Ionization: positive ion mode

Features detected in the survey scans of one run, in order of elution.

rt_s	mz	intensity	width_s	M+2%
1054	408.348	1.8e1	4	-
1055	313.237	3.4e1	6	-
1055	492.454	2.2e1	9	-
1055	525.500	2.1e1	4	-
1055	660.633	5.0e1	13	-
1055	443.327	3.9e1	13	-
1055	313.232	3.2e1	8	-
1055	607.589	3.0e1	4	-
1055	584.484	1.7e1	3	-
1055	136.022	1.2e1	8	-
1056	145.986	4.5e1	6	-
1056	371.276	2.4e1	5	-
1056	501.405	2.0e1	5	-
1056	327.241	1.8e1	7	-
1056	710.646	1.5e1	4	-
1056	487.367	2.7e1	11	-
1056	693.488	1.7e1	4	-
1057	576.547	5.1e1	8	-
1057	586.512	3.3e1	12	-
1057	694.714	3.0e1	5	-
1057	341.265	1.9e1	4	-
1057	513.502	1.5e1	8	-
1057	656.590	3.4e1	4	-
1057	362.924	2.8e1	6	-
1057	541.442	1.3e1	7	-
1058	540.545	3.9e1	3	-
1058	649.648	2.8e1	6	-
1058	406.321	2.7e1	6	-
1058	691.695	2.1e1	5	-
1058	304.977	2.0e1	7	-
1058	401.945	1.5e1	5	-
1058	579.560	3.5e1	6	-
1058	430.919	3.4e1	6	-
1058	413.265	3.1e1	5	-
1058	761.559	1.9e1	3	-
1058	695.492	1.9e1	7	-
1059	158.964	4.6e1	9	-
1059	526.520	3.9e1	3	-
1059	528.548	1.8e1	5	-
1059	507.458	1.5e1	6	-
1059	674.629	4.9e1	4	-
1059	570.584	3.5e1	7	-
1059	702.669	3.1e1	6	-
1059	715.657	2.1e1	5	-
1059	498.901	1.3e1	6	-
1060	540.537	4.6e1	8	-
1060	591.565	4.5e1	8	-
1060	601.539	3.8e1	10	-
1060	510.493	3.3e1	7	-
1060	587.527	2.6e1	4	-
1060	371.282	1.9e1	4	-
1060	530.458	1.9e1	7	-
1060	630.588	4.6e1	7	-
1060	628.557	4.6e1	8	-
1060	522.495	3.9e1	9	-
1060	567.555	3.5e1	5	-
1060	691.493	3.0e1	7	-
1060	689.686	2.2e1	6	-
1060	764.530	2.2e1	3	-
1061	536.501	4.9e1	3	-
1061	605.578	4.2e1	6	-
1061	535.490	3.9e1	4	-
1061	551.516	3.7e1	7	-
1061	445.316	3.1e1	4	-
1061	553.437	1.2e1	4	-
1061	602.558	5.0e1	16	-
1061	660.631	5.0e1	7	-
1061	413.270	3.9e1	7	-
1061	496.472	3.1e1	6	-
1061	718.707	3.0e1	7	-
1061	664.446	1.7e1	3	-
1062	508.470	3.4e1	3	-
1062	573.494	3.3e1	4	-
1062	534.494	3.2e1	9	-
1062	556.577	2.0e1	5	-
1062	339.345	1.8e1	9	-
1062	694.487	3.4e1	6	-
1062	665.654	2.8e1	4	-
1062	720.558	2.4e1	4	-
1062	668.694	2.2e1	6	-
1062	385.285	2.2e1	2	-
1062	107.967	1.0e1	12	-
1063	658.626	3.4e1	4	-
1063	561.501	3.3e1	4	-
1063	584.488	2.5e1	6	-
1063	680.706	2.2e1	5	-
1063	493.457	1.7e1	6	-
1063	746.547	1.4e1	6	-
1063	630.580	5.1e1	8	-
1063	623.627	4.6e1	6	-
1063	656.604	3.6e1	6	-
1063	712.647	2.2e1	3	-
1063	665.441	1.4e1	5	-
1064	563.518	4.4e1	3	-
1064	524.510	4.2e1	8	-
1064	688.671	4.1e1	10	-
1064	575.521	4.0e1	4	-
1064	549.504	3.6e1	6	-
1064	692.696	3.5e1	7	-
1064	494.464	2.9e1	5	-
1064	689.662	2.9e1	10	-
1064	721.523	2.6e1	5	-
1064	754.723	1.4e1	5	-
1064	621.404	1.4e1	6	-
1064	927.264	1.2e1	5	-
1064	471.327	1.1e1	3	-
1064	565.540	5.1e1	7	-
1064	548.506	4.9e1	11	-
1064	600.541	4.4e1	5	-
1064	652.650	3.8e1	4	-
1064	598.622	3.4e1	8	-
1064	597.504	1.9e1	6	-
1064	394.340	1.8e1	5	-
1064	147.936	1.0e1	4	-
1064	136.016	1.0e1	4	-
1065	644.603	5.1e1	5	-
1065	547.486	3.2e1	8	-
1065	129.989	2.7e1	5	-
1065	536.511	4.4e1	6	-
1065	619.582	3.8e1	4	-
1065	670.607	3.1e1	5	-
1065	583.577	3.0e1	5	-
1065	587.519	2.8e1	5	-
1065	611.490	1.8e1	6	-
1066	591.565	4.5e1	4	-
1066	597.610	3.0e1	4	-
1066	705.514	2.4e1	3	-
1066	136.021	1.8e1	4	-
1067	589.532	4.1e1	4	-
1067	542.556	2.6e1	5	-
1067	440.360	1.5e1	5	-
1067	145.988	3.4e1	6	-
1068	553.547	3.7e1	12	-
1068	507.464	2.3e1	4	-
1068	674.649	4.0e1	3	-
1069	746.580	2.3e1	3	-
1069	156.992	5.0e1	3	-
1069	744.586	2.4e1	7	-
1070	224.987	5.0e1	3	-
1070	375.789	4.6e1	4	-
1070	244.886	4.1e1	4	-
1070	178.995	3.0e1	4	-
1070	428.809	2.2e1	4	-
1070	124.957	1.9e1	5	-
1071	546.656	2.2e1	5	-
1071	142.963	3.7e1	3	-
1071	114.969	3.4e1	3	-
1072	200.989	1.6e1	3	-
1072	573.649	1.0e1	5	-
1072	458.736	3.6e1	4	-
1072	425.756	3.6e1	5	-
1073	429.733	2.3e1	4	-
1073	413.739	2.2e1	3	-
1074	133.929	4.4e1	3	-
1074	160.951	2.2e1	5	-
1074	443.747	1.1e1	4	-
1076	223.987	3.3e1	6	-
1076	140.957	2.8e1	4	-
1076	404.812	1.2e1	6	-
1076	153.013	1.1e1	4	-
1076	126.964	3.0e1	6	-
1076	158.002	3.0e1	7	-
1076	462.801	1.1e1	4	-
1077	291.866	1.6e1	7	-
1077	145.934	4.5e1	9	-
1077	262.867	3.4e1	5	-
1077	137.991	2.5e1	5	-
1078	117.938	3.1e1	3	-
1078	176.969	1.6e1	5	-
1078	495.817	1.0e1	5	-
1078	110.520	3.3e1	11	-
1078	257.897	1.5e1	4	-
1078	124.956	1.1e1	12	-
1079	494.821	3.2e1	5	-
1079	140.991	2.4e1	4	-
1079	247.864	1.2e1	4	-
1079	138.967	8.8e0	3	-
1079	143.963	3.7e1	8	-
1079	140.961	3.4e1	4	-
1079	109.022	2.0e1	9	-
1079	525.715	1.7e1	4	-
1080	512.824	3.9e1	6	-
1080	125.469	1.2e1	6	-
1080	304.891	4.0e1	5	-
1080	479.705	1.7e1	4	-
1080	481.722	1.2e1	4	-
1081	115.971	3.5e1	3	-
1081	173.003	6.1e0	4	-
1081	260.880	3.1e1	6	-
1081	127.454	2.1e1	7	-
1081	288.897	1.6e1	6	-
1082	156.966	3.7e1	9	-
1082	236.936	1.1e1	5	-
1082	186.424	8.5e0	7	-
1082	100.012	8.1e0	4	-
1083	199.982	1.9e1	2	-
1083	146.976	1.5e1	5	-
1083	111.518	1.2e1	8	-
1083	480.721	3.2e1	10	-
1083	148.468	1.1e1	4	-
1084	183.985	1.9e1	6	-
1084	294.864	1.2e1	4	-
1084	256.893	3.0e1	5	-
1084	127.967	1.6e1	4	-
1085	127.458	1.5e1	4	-
1085	306.885	7.9e0	3	-
1085	115.969	3.7e1	7	-
1085	291.856	1.4e1	4	-
1085	714.589	9.1e0	4	-
1086	285.889	2.7e1	5	-
1086	330.800	1.0e1	4	-
1086	305.890	2.1e1	5	-
1086	126.962	1.9e1	4	-
1086	140.996	1.3e1	4	-
1086	131.935	1.1e1	4	-
1086	289.884	1.0e1	5	-
1087	259.889	4.4e1	3	-
1087	153.950	1.1e1	3	-
1087	102.012	1.3e1	11	-
1087	130.008	1.3e1	4	-
1087	112.520	6.9e0	4	-
1088	318.794	3.7e1	10	-
1088	412.757	9.1e0	5	-
1088	513.830	6.1e0	6	-
1089	263.868	4.7e1	25	-
1089	100.016	1.1e1	6	-
1089	464.715	9.1e0	5	-
1089	143.962	3.9e1	4	-
1090	145.931	3.9e1	8	-
1090	275.889	2.8e1	7	-
1090	180.987	8.1e0	5	-
1090	176.972	8.1e0	4	-
1090	509.720	2.7e1	3	-
1090	218.868	1.6e1	5	-
1090	365.789	1.3e1	5	-
1090	153.003	7.1e0	4	-
1090	107.953	6.9e0	3	-
1091	131.931	1.3e1	9	-
1091	293.849	1.2e1	4	-
1091	338.841	8.2e0	6	-
1091	363.790	4.8e1	8	-
1091	254.857	9.1e0	4	-
1091	151.945	8.1e0	3	-
1092	143.960	5.0e1	5	-
1092	525.696	9.1e0	4	-
1092	108.960	8.1e0	8	-
1092	238.370	8.2e0	4	-
1094	118.948	1.0e1	2	-
1094	124.955	5.7e0	4	-
1094	115.969	4.0e1	12	-
1095	169.977	1.1e1	5	-
1095	257.893	7.1e0	4	-
1095	147.964	1.2e1	5	-
1095	101.967	9.3e0	3	-
1096	111.971	4.5e1	7	-
1096	242.886	1.0e1	8	-
1096	100.938	1.3e1	3	-
1097	145.929	3.6e1	5	-
1097	276.900	2.2e1	9	-
1098	408.792	3.5e1	4	-
1099	100.929	1.4e1	2	-
1099	112.017	8.1e0	5	-
1099	144.942	6.1e0	4	-
1102	108.965	1.3e1	5	-
1102	193.931	1.0e1	5	-
1102	102.014	8.1e0	5	-
1102	111.970	3.6e1	3	-
1102	103.958	9.1e0	2	-
1102	130.010	7.5e0	6	-
1103	100.934	1.5e1	3	-
1103	176.976	6.1e0	4	-
1104	131.929	9.1e0	4	-
1104	107.950	1.2e1	9	-
1104	100.506	1.2e1	8	-
1104	247.861	9.7e0	4	-
1105	143.960	4.4e1	20	-
1105	414.741	1.0e1	7	-
1105	186.958	4.4e1	3	-
1105	114.968	3.5e1	5	-
1105	235.870	1.7e1	3	-
1106	159.968	3.3e1	23	-
1107	241.884	2.1e1	7	-
1108	100.930	1.7e1	8	-
1108	102.008	7.1e0	6	-
1108	406.805	9.1e0	3	-
1109	182.982	3.7e1	4	-
1109	107.954	2.0e1	8	-
1109	157.999	1.7e1	5	-
1109	140.958	1.5e1	5	-
1109	275.893	9.1e0	4	-
1110	117.939	3.8e1	5	-
1110	318.793	9.1e0	4	-
1110	140.952	9.0e0	5	-
1110	470.790	8.1e0	6	-
1110	291.871	1.0e1	5	-
1111	146.936	2.4e1	6	-
1111	111.966	1.9e1	5	-
1112	112.957	1.4e1	2	-
1112	163.940	1.2e1	3	-
1112	115.972	1.4e1	4	-
1113	139.024	5.7e0	6	-
1114	131.932	6.1e0	8	-
1115	102.019	7.1e0	7	-
1115	158.003	1.1e1	3	-
1116	139.964	3.7e1	8	-
1117	186.955	3.9e1	13	-
1117	246.864	3.7e1	12	-
1117	111.974	1.6e1	5	-
1117	163.945	1.2e1	5	-
1118	276.895	1.0e1	4	-
1118	131.969	7.1e0	6	-
1118	101.962	6.1e0	4	-
1118	143.961	4.7e1	32	-
1118	140.954	7.1e0	5	-
1119	258.888	4.4e1	7	-
1119	117.936	4.3e1	24	-
1119	146.940	2.7e1	8	-
1119	160.968	6.8e0	6	-
1119	241.882	1.9e1	9	-
1120	116.950	9.1e0	3	-
1120	241.888	1.9e1	5	-
1120	184.978	1.3e1	3	-
1121	136.951	6.1e0	4	-
1121	101.966	6.1e0	6	-
1121	100.932	1.9e1	3	-
1122	139.968	3.8e1	10	-
1122	140.987	7.6e0	4	-
1122	146.942	2.4e1	4	-
1122	408.782	1.5e1	6	-
1122	107.944	1.3e1	5	-
1122	158.005	8.1e0	4	-
1124	130.966	5.1e1	10	-
1124	107.955	1.9e1	4	-
1124	235.870	1.3e1	7	-
1124	453.780	1.3e1	8	-
1125	258.891	3.7e1	7	-
1125	135.948	3.1e1	23	-
1125	147.941	5.6e0	7	-
1126	140.994	8.6e0	2	-
1126	117.935	4.4e1	5	-
1127	102.091	7.1e0	4	-
1127	114.963	2.0e1	5	-
1127	156.966	9.4e0	3	-
1129	163.943	1.6e1	8	-
1129	262.867	1.3e1	4	-
1129	145.934	4.6e1	7	-
1130	116.973	7.1e0	3	-
1130	303.889	7.1e0	6	-
1131	263.868	1.6e1	5	-
1131	186.958	2.9e1	5	-
1132	135.944	3.2e1	15	-
1132	143.964	3.3e1	5	-
1132	114.968	1.6e1	4	-
1133	235.869	1.2e1	3	-
1133	158.009	8.9e0	5	-
1133	156.967	7.1e0	6	-
1134	258.879	2.8e1	5	-
1134	107.952	2.0e1	14	-
1134	139.963	2.1e1	11	-
1134	111.032	8.1e0	3	-
1136	258.886	2.1e1	5	-
1137	142.962	2.9e1	17	-
1137	182.971	1.7e1	5	-
1137	241.887	1.6e1	11	-
1138	143.963	3.1e1	5	-
1138	408.787	1.6e1	3	-
1138	145.930	4.7e1	5	-
1139	145.934	4.6e1	4	-
1140	106.989	8.1e0	6	-
1140	137.964	7.1e0	7	-
1142	262.856	1.5e1	3	-
1142	102.087	6.1e0	4	-
1142	304.895	6.1e0	3	-
1143	106.995	7.1e0	4	-
1143	193.921	6.1e0	6	-
1146	146.933	2.7e1	4	-
1146	213.924	6.1e0	4	-
1147	143.961	3.6e1	22	-
1147	145.934	4.9e1	6	-
1148	130.968	3.4e1	9	-
1149	146.937	2.7e1	3	-
1149	186.957	2.3e1	5	-
1150	139.026	7.1e0	5	-
1151	135.943	4.9e1	4	-
1151	107.951	2.8e1	11	-
1151	263.866	1.5e1	6	-
1151	158.006	8.0e0	3	-
1151	453.768	8.5e0	3	-
1151	116.948	8.4e0	4	-
1152	246.865	1.7e1	3	-
1152	114.964	1.5e1	6	-
1153	195.912	1.1e1	7	-
1153	105.950	6.5e0	7	-
1153	136.948	6.1e0	4	-
1154	154.967	1.0e1	6	-
1154	139.961	1.1e1	2	-
1156	102.010	6.1e0	4	-
1157	140.952	6.1e0	4	-
1157	130.964	3.6e1	5	-
1157	146.934	2.6e1	7	-
1157	111.973	9.4e0	5	-
1157	408.782	9.3e0	4	-
1157	182.968	9.1e0	4	-
1158	163.943	2.0e1	5	-
1159	100.932	2.2e1	17	-
1159	156.965	6.1e0	5	-
1159	140.958	5.6e0	5	-
1162	139.022	9.1e0	3	-
1164	146.938	2.3e1	4	-
1164	102.010	7.1e0	3	-
1164	111.970	6.0e0	7	-
1165	128.951	3.7e1	17	-
1165	246.860	1.1e1	5	-
1165	106.991	8.1e0	4	-
